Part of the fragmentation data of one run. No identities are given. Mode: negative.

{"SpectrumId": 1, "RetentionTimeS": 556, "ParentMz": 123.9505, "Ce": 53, "mz": [60.2409,68.3639,70.9463,78.6331,79.3758,121.7333], "intensity": [46,50,100,48,47,61]}

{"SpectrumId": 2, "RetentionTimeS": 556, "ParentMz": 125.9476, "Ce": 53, "mz": [56.4082,59.8705,63.5162,71.5306,91.9894], "intensity": [84,71,74,77,100]}

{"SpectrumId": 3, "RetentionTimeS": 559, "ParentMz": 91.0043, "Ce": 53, "mz": [75.8509,80.1196], "intensity": [93,100]}

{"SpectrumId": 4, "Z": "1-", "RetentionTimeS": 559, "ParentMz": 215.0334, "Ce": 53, "mz": [59.0138,63.0723,98.9821,189.9713,215.0333], "intensity": [29,22,27,24,100]}

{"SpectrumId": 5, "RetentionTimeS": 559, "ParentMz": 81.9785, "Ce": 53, "mz": [60.7463,80.2786], "intensity": [92,100]}

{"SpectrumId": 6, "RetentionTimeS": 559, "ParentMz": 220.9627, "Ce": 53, "mz": [64.2908,68.9958,91.9912,109.3344,112.9871], "intensity": [6,100,13,6,24]}

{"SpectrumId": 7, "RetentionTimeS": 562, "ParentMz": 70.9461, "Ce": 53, "mz": [50.7080,51.0852,53.0030,63.1015], "intensity": [51,51,100,55]}

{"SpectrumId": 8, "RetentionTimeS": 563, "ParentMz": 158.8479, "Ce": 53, "mz": [70.9477,91.9890,91.9938,103.0493,158.8479], "intensity": [5,8,9,5,100]}

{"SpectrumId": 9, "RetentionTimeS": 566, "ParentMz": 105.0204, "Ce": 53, "mz": [59.0138,72.9934,75.0091,91.9917,105.0206], "intensity": [23,30,25,5,100]}

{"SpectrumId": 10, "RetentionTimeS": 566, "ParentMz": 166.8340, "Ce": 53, "mz": [68.9960,88.9462,91.9926,166.8343], "intensity": [22,12,19,100]}

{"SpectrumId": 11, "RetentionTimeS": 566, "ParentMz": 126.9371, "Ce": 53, "mz": [53.8998,70.0552,82.9466,91.9881,91.9941], "intensity": [7,9,100,16,17]}

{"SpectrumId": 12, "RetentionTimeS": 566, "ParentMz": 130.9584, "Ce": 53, "mz": [59.0204,66.0256,75.9424,91.9912], "intensity": [70,56,74,100]}

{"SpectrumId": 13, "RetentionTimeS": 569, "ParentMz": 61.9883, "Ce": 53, "mz": [61.9883], "intensity": [100]}

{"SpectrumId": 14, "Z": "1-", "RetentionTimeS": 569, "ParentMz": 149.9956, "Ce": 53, "mz": [51.4254,63.8604,66.0536,91.9917,149.9960], "intensity": [25,22,26,100,53]}

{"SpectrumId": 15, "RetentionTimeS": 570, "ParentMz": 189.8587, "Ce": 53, "mz": [61.9428,61.9883,91.9921,126.9537,143.8665,151.8721,161.8767], "intensity": [9,100,14,8,73,8,39]}

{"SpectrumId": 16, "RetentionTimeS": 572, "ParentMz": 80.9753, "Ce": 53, "mz": [55.0305,71.1528], "intensity": [100,90]}

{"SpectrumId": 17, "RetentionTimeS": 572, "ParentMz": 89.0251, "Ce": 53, "mz": [71.0140,75.1069,81.2459,89.0251], "intensity": [4,2,2,100]}

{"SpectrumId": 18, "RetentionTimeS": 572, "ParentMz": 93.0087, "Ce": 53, "mz": [51.7380,57.3520,61.8697,65.0146,66.6485,93.0102], "intensity": [31,42,38,88,38,100]}

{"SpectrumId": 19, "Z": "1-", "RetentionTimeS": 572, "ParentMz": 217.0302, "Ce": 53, "mz": [56.9318,91.9903,155.9727,179.0946], "intensity": [40,100,47,45]}

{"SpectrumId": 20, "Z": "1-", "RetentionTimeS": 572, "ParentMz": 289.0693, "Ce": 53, "mz": [91.9886,91.9947,108.1353,110.0648,126.0141,210.9107,237.0852,283.9056], "intensity": [95,100,47,45,53,57,54,70]}

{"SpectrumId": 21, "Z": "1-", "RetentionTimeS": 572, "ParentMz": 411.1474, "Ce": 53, "mz": [73.0413,74.0251,91.9912,139.0901,206.2222,365.7869,373.2110,375.1721,390.0349], "intensity": [27,70,49,33,27,26,29,100,28]}

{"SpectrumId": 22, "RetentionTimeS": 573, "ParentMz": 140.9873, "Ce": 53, "mz": [61.1711,91.9935], "intensity": [64,100]}

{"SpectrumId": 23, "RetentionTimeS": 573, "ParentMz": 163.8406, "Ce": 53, "mz": [62.7795,82.6346,97.4973,136.5931,139.2943,149.5429,163.8411], "intensity": [21,18,21,26,18,18,100]}

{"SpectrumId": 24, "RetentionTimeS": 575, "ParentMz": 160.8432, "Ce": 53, "mz": [74.0686,76.0827,160.8434], "intensity": [1,1,100]}

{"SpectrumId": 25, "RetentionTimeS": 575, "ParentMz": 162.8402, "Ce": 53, "mz": [62.0503,85.0880,104.9128,162.8405], "intensity": [1,1,1,100]}

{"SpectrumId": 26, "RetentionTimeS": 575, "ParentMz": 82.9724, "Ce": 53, "mz": [53.0917,65.3179,66.9593], "intensity": [27,25,100]}

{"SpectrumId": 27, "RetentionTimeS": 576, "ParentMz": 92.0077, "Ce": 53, "mz": [54.6382,54.8708,59.5074,75.3180,75.9392,78.6205,82.2287], "intensity": [79,70,95,90,93,81,100]}

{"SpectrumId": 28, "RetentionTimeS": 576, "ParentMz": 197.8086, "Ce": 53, "mz": [52.9295,61.9916,65.9702,82.9541,91.9924,92.9404,97.8582,119.9058,160.8431,162.8404,197.8085], "intensity": [5,6,6,6,6,6,6,6,39,100,25]}

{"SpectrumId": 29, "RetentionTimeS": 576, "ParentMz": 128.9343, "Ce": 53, "mz": [54.3920,67.3498,84.9437,90.4378,91.9906,100.9897,109.5607,113.1950], "intensity": [8,9,100,8,22,10,10,8]}

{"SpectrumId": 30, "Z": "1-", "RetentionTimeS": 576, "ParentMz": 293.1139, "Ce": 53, "mz": [66.0215,91.9879,91.9933,132.8793,143.0314,147.0471,164.0733,228.2298,293.1143], "intensity": [36,68,100,46,48,59,79,52,74]}

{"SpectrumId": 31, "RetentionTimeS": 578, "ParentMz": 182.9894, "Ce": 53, "mz": [68.9958,112.9871], "intensity": [100,28]}

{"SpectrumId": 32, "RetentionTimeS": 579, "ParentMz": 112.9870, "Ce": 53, "mz": [68.9958,112.9871], "intensity": [100,5]}

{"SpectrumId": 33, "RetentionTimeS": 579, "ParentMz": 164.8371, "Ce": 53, "mz": [58.0665,84.0511,91.9910,108.1247,129.9881,164.8373], "intensity": [3,3,8,3,3,100]}

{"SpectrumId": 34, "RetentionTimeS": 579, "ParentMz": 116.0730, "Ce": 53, "mz": [50.0274,77.9655,91.9916,116.0732], "intensity": [13,15,20,100]}

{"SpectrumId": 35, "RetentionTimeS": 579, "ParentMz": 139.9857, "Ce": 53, "mz": [54.0253,76.0232,91.9919,95.9355,139.9858], "intensity": [4,6,6,100,43]}

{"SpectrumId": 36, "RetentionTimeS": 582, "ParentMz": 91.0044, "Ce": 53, "mz": [52.1746,53.9810,59.7933,73.8777,89.3477], "intensity": [82,80,72,100,93]}

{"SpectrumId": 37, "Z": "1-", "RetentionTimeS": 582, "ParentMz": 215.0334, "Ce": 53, "mz": [51.1903,51.3934,51.4460,55.0968,61.7935,89.5440,91.9875,91.9924,121.3346,128.2998,129.7897,142.1378,157.2370], "intensity": [56,64,60,85,66,72,100,79,80,79,76,77,72]}

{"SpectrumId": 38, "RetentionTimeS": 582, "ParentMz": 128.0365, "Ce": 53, "mz": [56.2671,79.3148,94.4014,122.8082,128.0370], "intensity": [15,16,16,14,100]}

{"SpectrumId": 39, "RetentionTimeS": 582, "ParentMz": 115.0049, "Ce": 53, "mz": [71.0140,76.6196,91.9922,106.4050,106.8024], "intensity": [100,30,35,31,26]}

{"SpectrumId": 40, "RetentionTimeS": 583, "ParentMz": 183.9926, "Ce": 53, "mz": [68.9960,69.9993,91.9899,98.1321,113.9903,162.9784], "intensity": [100,47,14,13,19,11]}

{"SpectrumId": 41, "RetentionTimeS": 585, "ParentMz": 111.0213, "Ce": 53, "mz": [78.9595,78.9640,91.9910,105.1089,111.0214], "intensity": [22,21,60,23,100]}

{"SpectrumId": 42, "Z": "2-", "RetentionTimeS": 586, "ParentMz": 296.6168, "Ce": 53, "mz": [54.9479,60.3387,79.9578,80.9657,91.9917,96.9614,97.6155,106.9821,124.0089,184.0002,270.5402,512.2682], "intensity": [6,6,66,100,12,9,7,16,9,7,8,53]}

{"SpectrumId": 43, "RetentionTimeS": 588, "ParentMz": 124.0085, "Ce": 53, "mz": [79.9578,80.9657,124.0087], "intensity": [41,100,15]}

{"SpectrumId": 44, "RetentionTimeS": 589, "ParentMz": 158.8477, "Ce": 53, "mz": [54.4244,59.8144,84.7292,91.9890,91.9936,130.2275,148.7157,158.8483], "intensity": [9,10,12,11,13,10,11,100]}

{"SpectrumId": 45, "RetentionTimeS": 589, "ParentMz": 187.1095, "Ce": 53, "mz": [61.9885,88.0412,91.9898,187.1101], "intensity": [42,76,60,100]}

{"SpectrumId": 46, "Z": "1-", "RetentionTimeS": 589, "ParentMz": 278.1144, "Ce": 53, "mz": [56.0520,145.8671,198.9578,278.1129], "intensity": [64,87,78,100]}

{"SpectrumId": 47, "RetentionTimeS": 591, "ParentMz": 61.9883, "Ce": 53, "mz": [61.9883], "intensity": [100]}

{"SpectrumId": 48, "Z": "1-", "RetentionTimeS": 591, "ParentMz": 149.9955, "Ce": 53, "mz": [63.9625,64.9284,91.9920,106.0056,149.9960], "intensity": [100,23,46,34,39]}

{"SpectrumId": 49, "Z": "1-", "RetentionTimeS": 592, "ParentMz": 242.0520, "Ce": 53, "mz": [61.9884], "intensity": [100]}

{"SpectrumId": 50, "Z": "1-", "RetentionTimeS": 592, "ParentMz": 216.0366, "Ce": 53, "mz": [55.7748,58.1788,58.7602,59.9374,88.5314,97.3272,103.1452,103.9532], "intensity": [90,84,85,100,90,90,96,92]}

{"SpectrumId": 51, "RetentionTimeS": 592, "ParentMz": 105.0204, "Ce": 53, "mz": [59.0138,72.9934,75.0091,91.9937,105.0206], "intensity": [26,38,31,6,100]}

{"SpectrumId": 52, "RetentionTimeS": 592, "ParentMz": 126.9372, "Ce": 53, "mz": [75.2955,82.9466,85.0730,86.5488,110.8280], "intensity": [8,100,7,9,8]}

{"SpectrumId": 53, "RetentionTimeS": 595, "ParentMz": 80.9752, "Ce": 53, "mz": [60.4241,62.1024,62.6122,65.9458,68.7462,78.9688], "intensity": [90,94,98,92,94,100]}

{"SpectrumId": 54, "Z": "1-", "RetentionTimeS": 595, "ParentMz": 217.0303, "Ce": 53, "mz": [63.9165,116.0732,129.1046,134.8752,157.9053,173.0941], "intensity": [10,100,30,10,11,52]}

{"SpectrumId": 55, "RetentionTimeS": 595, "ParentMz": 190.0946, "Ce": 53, "mz": [75.0131,91.9891,99.0558,127.0788,134.9598,172.0715,190.0949], "intensity": [16,12,31,59,12,48,100]}

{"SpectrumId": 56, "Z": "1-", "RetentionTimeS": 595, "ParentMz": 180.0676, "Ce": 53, "mz": [72.0094,94.0389,111.1383,120.0549,120.0626,133.1540,164.0445], "intensity": [29,27,16,83,18,22,100]}

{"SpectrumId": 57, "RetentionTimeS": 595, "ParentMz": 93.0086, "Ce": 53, "mz": [50.0145,50.9550,55.9784,58.9491,65.0146,93.0103], "intensity": [47,50,54,51,92,100]}

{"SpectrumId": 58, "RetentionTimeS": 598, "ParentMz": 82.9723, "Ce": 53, "mz": [51.6298,66.5879,66.9594,75.6566], "intensity": [26,31,100,31]}

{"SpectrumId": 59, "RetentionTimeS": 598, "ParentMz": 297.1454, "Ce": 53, "mz": [68.9958,72.0094,79.9578,91.9881,93.0356,109.1084,119.0516,163.0413,180.0681,197.8081], "intensity": [29,35,23,15,22,13,43,64,100,14]}

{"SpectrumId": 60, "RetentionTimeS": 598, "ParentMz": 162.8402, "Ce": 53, "mz": [63.3124,73.0471,78.1321,79.1498,90.2968,91.9911,93.3520,97.1586,162.8404], "intensity": [7,8,8,8,8,13,9,8,100]}

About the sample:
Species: Mus musculus
Acquired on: Thermo Q Exactive Orbitrap
Material: duodenum intestinal content
Time: 4 h after injection
Dose: 3 µg per mouse
Treatment: intracerebroventricular leptin
Sample: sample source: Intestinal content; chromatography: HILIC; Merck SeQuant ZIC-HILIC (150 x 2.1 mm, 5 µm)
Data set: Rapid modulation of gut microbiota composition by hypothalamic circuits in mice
